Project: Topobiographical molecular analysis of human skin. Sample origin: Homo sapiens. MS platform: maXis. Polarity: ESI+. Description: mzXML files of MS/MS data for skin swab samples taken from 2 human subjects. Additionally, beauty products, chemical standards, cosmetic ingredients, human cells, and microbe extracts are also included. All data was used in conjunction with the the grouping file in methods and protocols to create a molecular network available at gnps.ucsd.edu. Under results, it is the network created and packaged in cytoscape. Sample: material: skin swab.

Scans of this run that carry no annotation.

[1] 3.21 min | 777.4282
strong (>30%): 239.061 257.071 354.173 415.164 416.173
medium (5-30%): 182.037 258.077 268.100 284.098 285.125 298.115 319.154 336.162 351.168 355.173 362.676 370.165 372.153 384.235 417.171 418.177 453.283

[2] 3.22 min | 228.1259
strong (>30%): 105.033 149.060
medium (5-30%): 121.101 127.114 150.064 211.096
weak (<5%): 91.051 103.078 114.973 117.000 131.086 138.999 145.930 151.070 151.108 160.990 169.102 181.948 186.956 191.103 211.132 214.104

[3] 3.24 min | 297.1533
strong (>30%): 223.076 223.171 237.090 257.248 279.137
medium (5-30%): 99.080 107.048 131.053 133.064 149.060 151.040 152.062 199.075 205.068 211.076 239.237 251.103 258.250 261.179 277.122 280.193 282.216

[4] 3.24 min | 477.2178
strong (>30%): 279.138 297.151 298.152
medium (5-30%): 151.036 189.072 195.080 197.096 199.076 211.075 219.080 220.088 221.096 223.075 225.091 234.087 237.091 246.104 250.101 251.106 267.157 280.141 315.158

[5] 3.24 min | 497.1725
strong (>30%): 151.039
medium (5-30%): 125.058 152.041 153.053 154.061 169.050 185.081 275.093 295.080 296.085 297.149 298.149 313.091 314.095
weak (<5%): 110.036 126.062 136.015 139.038 148.053 325.111 343.088 495.255

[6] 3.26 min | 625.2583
strong (>30%): 181.050 265.145 343.102
medium (5-30%): 93.043 110.041 111.041 119.052 123.077 138.028 140.051 151.041 182.055 199.067 245.163 247.135 266.144 344.115 384.238 417.201 545.165 604.768 611.377

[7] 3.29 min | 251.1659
strong (>30%): 251.162
medium (5-30%): 99.043 123.082 124.047 137.025 151.119 172.078 176.065 197.051 249.113 249.143
weak (<5%): 145.064 151.981 163.106

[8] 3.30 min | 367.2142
strong (>30%): 251.124 309.167 365.138 365.195
medium (5-30%): 116.058 128.063 147.051 169.123 175.100 183.055 187.079 189.089 236.136 252.131 267.159 290.061 298.093 307.189 329.251 349.198 350.175 352.231

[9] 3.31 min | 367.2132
strong (>30%): 251.126 309.166 365.137 367.208
medium (5-30%): 149.134 157.089 162.100 169.092 199.092 216.125 221.971 231.025 233.115 234.127 235.127 252.128 291.157 293.139 328.060 333.168 347.241 365.191

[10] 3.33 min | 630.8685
strong (>30%): 619.873 622.344 628.387 630.860
medium (5-30%): 125.119 133.080 181.051 209.075 261.135 284.186 319.155 321.043 327.110 349.198 375.190 376.211 396.198 437.233 558.308 620.364 622.847 628.881

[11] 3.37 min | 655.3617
strong (>30%): 652.871 653.372 655.353
medium (5-30%): 147.123 177.113 194.111 216.166 241.096 243.123 285.112 305.158 344.689 404.124 469.674 481.267 607.245 628.395 630.180 644.360 645.353 651.336 652.334

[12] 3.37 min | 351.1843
strong (>30%): 191.055 235.096 236.092 277.099 293.137 307.151 322.677 349.200
medium (5-30%): 128.058 137.102 167.068 209.061 241.176 251.126 270.993 277.174 291.156 308.152 317.218 331.110 339.988 349.165

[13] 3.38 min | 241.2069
strong (>30%): 241.203
medium (5-30%): 101.056 109.108 121.052 125.097 127.075 131.089 149.098 163.077 180.112 183.102 191.062 202.083 207.105 207.141 220.099 225.119 225.142 226.088 239.089 239.123 239.159

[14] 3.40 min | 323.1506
strong (>30%): 323.146
medium (5-30%): 267.267 271.173 285.278 303.080 321.171
weak (<5%): 96.095 125.095 127.115 131.084 137.965 171.065 183.104 186.933 188.121 193.096 217.123 223.101 229.222 248.160 266.116 282.158

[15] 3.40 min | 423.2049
strong (>30%): 223.095
medium (5-30%): 224.098
weak (<5%): 109.110 149.056 159.117 177.129 181.105 202.151 210.028 225.096 241.127 250.097 271.065 293.287 295.210 340.164 377.102 378.207 402.100 408.227 421.170 421.218

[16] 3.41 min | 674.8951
strong (>30%): 95.081 107.044 110.076 123.082 133.089 167.074 177.110 187.071 304.196 324.157 340.157 365.194 375.197 394.208 481.268 573.816 664.398 666.890 667.397 672.414 672.553 672.909

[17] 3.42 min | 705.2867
strong (>30%): 181.050 343.099 344.098
medium (5-30%): 110.032 137.059 140.053 142.081 153.053 182.053 195.104 199.057 203.110 210.137 221.116 280.168 327.155 328.153 349.193 365.132 407.255 678.382 696.862

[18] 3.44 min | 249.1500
strong (>30%): 249.147
medium (5-30%): 115.079 116.050 135.115 141.017 153.992 163.882 171.124 189.994 191.102 193.088 205.073 213.145

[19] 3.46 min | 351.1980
strong (>30%): 145.100 170.057 181.131 349.200
medium (5-30%): 135.079 155.134 165.100 180.992 181.056 185.116 189.127 197.075 211.147 217.105 221.202 225.111 227.086 239.087 265.098 297.167 303.067 315.164

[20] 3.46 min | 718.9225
strong (>30%): 177.110 181.049 343.102 393.218 525.295 716.436 716.935
medium (5-30%): 129.109 133.086 195.129 245.153 276.166 325.078 351.225 367.211 391.208 409.233 417.193 420.738 539.262 679.329 717.183

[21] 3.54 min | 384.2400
strong (>30%): 384.235
medium (5-30%): 119.085 123.038 149.093 158.095 183.076 185.080 197.111 201.047 224.107 297.020 341.261 347.259 349.237 369.321 382.258
weak (<5%): 225.105 382.212

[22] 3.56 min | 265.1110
strong (>30%): 173.060 190.062 205.087 217.085
medium (5-30%): 103.053 115.055 117.069 128.063 145.066 147.044 155.061 174.062 175.039 183.102 191.064 203.070 206.090 207.093 218.087 223.096 235.095 263.123

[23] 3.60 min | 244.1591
strong (>30%): 209.119 227.128
medium (5-30%): 107.089 115.056 125.096 133.107 149.127 159.094 159.968 160.912 163.109 164.113 185.113 185.143 190.983 198.137 202.103 207.139 212.087 217.095 228.132 236.032

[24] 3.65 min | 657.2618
strong (>30%): 181.049 343.102
medium (5-30%): 107.048 108.017 133.063 140.048 149.056 153.052 155.071 175.075 182.053 199.062 265.172 283.081 297.141 321.149 322.148 340.166 340.212 344.103 406.165 587.107

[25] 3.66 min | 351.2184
strong (>30%): 351.214
medium (5-30%): 109.056 155.040 183.102 349.157 349.199
weak (<5%): 112.079 125.097 128.068 151.044 151.124 155.072 169.104 170.055 177.956 179.074 217.014 253.194 286.133 293.137 296.215 296.239

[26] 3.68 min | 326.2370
strong (>30%): 147.117 165.127 233.191 240.159
medium (5-30%): 91.051 121.102 135.118 148.118 149.091 149.133 159.117 161.135 165.091 215.179 241.163 242.164 247.085 251.202 285.279 286.280 303.289 309.227

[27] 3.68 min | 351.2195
strong (>30%): 351.215
medium (5-30%): 195.100 349.196
weak (<5%): 99.049 107.089 137.062 161.104 179.149 189.083 207.065 209.040 213.102 221.007 245.044 249.141 256.100 286.072 288.043 313.177 317.208 333.177 333.204

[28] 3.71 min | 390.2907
strong (>30%): 279.232 336.255 354.265 355.270
medium (5-30%): 95.087 137.099 165.093 165.129 184.138 185.083 194.053 217.205 228.061 293.181 297.246 300.025 337.256 355.209 356.275 371.161 387.232 387.285

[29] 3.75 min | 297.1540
strong (>30%): 237.092 257.247 279.138 297.150
medium (5-30%): 105.068 181.064 183.079 191.087 194.073 195.081 197.057 203.088 209.118 210.120 211.073 219.084 223.077 224.076 225.094 239.237 275.258 280.144

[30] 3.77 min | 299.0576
strong (>30%): 297.056
medium (5-30%): 109.076 158.977 160.974 176.039 200.986 202.982 211.076 237.091 255.010 257.007 257.248 279.141
weak (<5%): 174.987 178.035 189.067 203.988 213.000 231.010 258.005 261.128 297.152

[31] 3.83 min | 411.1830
strong (>30%): 217.084
medium (5-30%): 218.088 219.085
weak (<5%): 125.095 193.079 215.016 223.080 244.124 251.158 259.163 305.056 314.124 355.091 373.216 380.155 409.212

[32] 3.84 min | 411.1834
strong (>30%): 217.084
medium (5-30%): 105.032 218.088 317.112 373.198 375.234 409.223 409.253
weak (<5%): 170.130 181.080 202.032 203.128 205.124 235.100 243.125 263.131 265.112 291.118 295.111 316.150 332.131 408.199

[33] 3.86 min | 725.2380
strong (>30%): 419.135
medium (5-30%): 134.989 147.041 298.155 322.191 361.092 365.139 371.074 389.087 390.091 420.137 456.237 465.272 509.962 514.331 520.018 521.134 523.338 544.079 637.146 715.757 723.408

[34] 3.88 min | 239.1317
strong (>30%): 105.034 163.075
medium (5-30%): 106.037 161.081 164.079 165.091
weak (<5%): 91.055 121.107 123.121 125.048 135.121 141.088 147.114 195.079 196.124 197.050 198.081 200.033 203.056 219.210 224.133 229.098

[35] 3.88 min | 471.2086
strong (>30%): 309.148
medium (5-30%): 133.064 147.046 161.061 178.084 179.084 213.099 235.074 255.100 261.107 277.121 278.129 310.152
weak (<5%): 107.051 131.049 174.068 207.082 252.079 265.141 267.105 311.155 435.260

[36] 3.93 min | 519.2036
strong (>30%): 105.029 109.102 127.111 155.067 185.116 201.120 215.135 227.128 254.911 270.074 297.122 303.046 315.185 345.199 353.098 383.227 392.116 393.125 443.181 449.305 480.983 481.279

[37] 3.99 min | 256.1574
strong (>30%): 163.075
medium (5-30%): 105.034 164.078
weak (<5%): 117.093 127.084 145.049 165.081 167.143 191.015 191.054 195.109 197.106 205.118 219.210 220.215 221.107 237.222 239.123 239.159 240.129

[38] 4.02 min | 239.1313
strong (>30%): 105.033 163.075
medium (5-30%): 164.078
weak (<5%): 117.092 121.104 123.046 123.119 124.050 135.045 156.079 165.080 172.944 173.094 178.997 188.076 191.103 193.086 216.075 220.156 221.018 223.172 237.157

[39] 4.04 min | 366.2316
strong (>30%): 121.107 122.102 147.118 182.125 205.119 206.087 235.205 236.078 245.066 245.119 246.054 248.063 280.150 291.189 323.079 323.148 330.202 338.176 341.092 349.195 364.021 364.196

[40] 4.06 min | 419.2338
strong (>30%): 213.113 227.127 231.122 245.137 383.206 401.216
medium (5-30%): 95.085 125.095 157.086 167.069 171.103 175.095 189.111 193.089 217.142 228.127 246.138 261.105 384.212 387.236 402.221 403.219

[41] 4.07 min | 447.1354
strong (>30%): 143.107 155.073 174.034 207.068 211.022 226.045 241.069 274.085 300.067 313.035 327.052 328.061 331.039 343.078 346.067 389.086 413.221 429.124 430.118 433.206 444.207 445.261

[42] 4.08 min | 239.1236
strong (>30%): 105.034 163.075
medium (5-30%): 135.123 137.060 138.098 147.121 153.128 155.065 164.080 181.115 192.136 197.103 204.075 221.078 221.149
weak (<5%): 237.103

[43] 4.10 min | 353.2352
strong (>30%): 353.231
medium (5-30%): 101.062 105.072 105.999 136.114 168.116 169.088 197.089 197.123 216.148 235.129 241.983 249.223 260.031 267.158 289.116 291.085 304.127 312.108 333.168 334.243 351.215

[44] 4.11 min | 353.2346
strong (>30%): 351.214 353.230
medium (5-30%): 322.113
weak (<5%): 114.090 123.113 165.067 167.104 179.120 184.076 185.151 191.142 214.110 219.087 250.115 271.101 275.080 275.163 279.237 294.214 297.078 317.179 333.210

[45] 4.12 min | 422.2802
strong (>30%): 387.238
medium (5-30%): 117.069 125.098 171.103 172.105 181.061 189.113 197.084 199.125 227.128 245.139 246.144 247.156 259.091 268.088 317.116 325.232 369.230 386.247 388.234 419.247 420.243

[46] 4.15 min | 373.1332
strong (>30%): 373.128
medium (5-30%): 153.020 299.055 343.082
weak (<5%): 107.086 125.022 163.073 165.053 167.071 167.109 179.149 199.025 225.045 233.118 235.077 261.218 281.044 315.094 327.050 339.237 341.082 354.166

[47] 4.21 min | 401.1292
strong (>30%): 106.040 130.134 160.051 171.041 176.043 185.064 197.050 203.068 206.093 213.088 268.062 272.065 286.079 313.033 324.061 328.062 341.062 343.078 363.206 371.077 380.108 399.316

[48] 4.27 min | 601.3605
strong (>30%): 107.049 283.169
medium (5-30%): 108.051 147.080 189.128 284.172
weak (<5%): 121.064 133.065 190.135 261.109 273.190

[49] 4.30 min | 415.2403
strong (>30%): 171.102 189.111 227.127
medium (5-30%): 149.090 153.027 159.114 175.108 191.072 203.067 225.077 229.116 241.095 257.106 284.150 357.211 361.237 371.981 379.250 382.237 397.226 398.223 406.121

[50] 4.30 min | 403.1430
strong (>30%): 403.138
medium (5-30%): 105.037 163.045 181.011 209.086 213.051 227.077 227.127 229.149 257.048 269.126 275.133 278.128 289.124 311.185 330.076 345.106 359.065 368.241 373.089 385.224 401.190

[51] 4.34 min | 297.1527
strong (>30%): 107.049
medium (5-30%): 105.070 108.054 133.064 209.118 257.246 276.092 277.171
weak (<5%): 111.086 134.063 139.013 140.982 189.094 205.087 205.195 217.193 240.069 241.164 242.202 257.167 258.247 275.255

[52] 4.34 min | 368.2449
strong (>30%): 368.241
medium (5-30%): 161.138 184.089 235.147 239.118 282.088 293.225 310.207 321.204 334.236 363.198 366.139 366.223
weak (<5%): 121.096 138.098 148.085 196.099 205.121 248.107 331.171 347.226 353.258

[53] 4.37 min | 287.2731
strong (>30%): 226.216 287.270
medium (5-30%): 109.103 219.087 227.220 228.223 266.091 270.243 271.244 285.280
weak (<5%): 111.080 125.133 127.093 191.101 201.077 215.091 223.176 226.129 237.219 241.071 248.135 276.163

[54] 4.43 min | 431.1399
strong (>30%): 287.056 329.065 340.057 341.067 357.061 401.087
medium (5-30%): 216.079 236.065 272.066 286.047 297.043 311.051 314.036 315.048 339.052 342.060 343.044 371.046 385.058 386.060 411.246 416.109

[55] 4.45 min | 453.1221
strong (>30%): 122.073 123.041 132.113 146.105 149.026 194.058 195.141 225.113 227.127 249.192 271.180 275.166 281.257 379.031 384.360 401.291 423.072 437.262 438.092 439.239 450.247 451.186

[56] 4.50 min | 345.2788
strong (>30%): 226.217 345.274
medium (5-30%): 163.075 227.219
weak (<5%): 116.043 125.095 146.083 156.106 165.103 185.080 193.123 209.089 240.229 255.197 291.195 299.258 309.164 326.222 327.196 327.253 343.152 343.274

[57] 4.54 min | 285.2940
strong (>30%): 240.232
medium (5-30%): 93.071 99.041 103.080 113.130 123.075 129.091 141.090 159.142 159.970 181.118 185.037 198.045 199.039 207.137 241.233 242.233 246.044 247.085 258.082 267.148 283.158

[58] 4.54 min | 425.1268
strong (>30%): 425.121
medium (5-30%): 91.055 123.117 147.044 151.022 156.067 159.112 197.131 221.152 240.233 275.130 286.099 289.157 305.199 324.669 336.062 351.228 410.098 422.218 423.106 423.221 423.289

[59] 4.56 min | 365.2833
strong (>30%): 125.061 126.052 240.228 262.215 263.219 307.270 308.273
medium (5-30%): 117.054 135.079 175.098 202.077 209.127 255.171 258.124 275.200 316.030 324.089 342.979 349.241 349.270 362.777 363.262

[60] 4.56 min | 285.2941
strong (>30%): 240.232 285.290
medium (5-30%): 101.059 106.085 108.093 131.075 139.076 166.006 190.169 200.129 201.048 205.127 205.198 213.084 219.143 224.133 233.185 241.236 244.115 248.060 266.256 283.151

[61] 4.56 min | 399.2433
strong (>30%): 227.127 327.095 340.094 371.079 373.088 386.097 387.103 397.295 399.238
medium (5-30%): 281.187 324.057 343.052 343.089 355.085 357.096 358.106 369.098 372.077 379.209 385.103 397.195 397.261

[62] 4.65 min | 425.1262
strong (>30%): 425.121
medium (5-30%): 395.072 410.101 411.092 423.238
weak (<5%): 106.073 107.058 123.041 128.061 142.074 166.103 167.014 193.121 227.063 251.154 274.154 279.221 311.227 314.114 339.226 379.256 381.163

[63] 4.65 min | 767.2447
strong (>30%): 365.102 425.122
medium (5-30%): 243.079 267.025 334.199 335.055 366.102 367.106 381.194 392.215 395.078 396.076 415.239 426.124 427.132 430.141 435.248 443.148 507.294 629.796 763.319 765.406
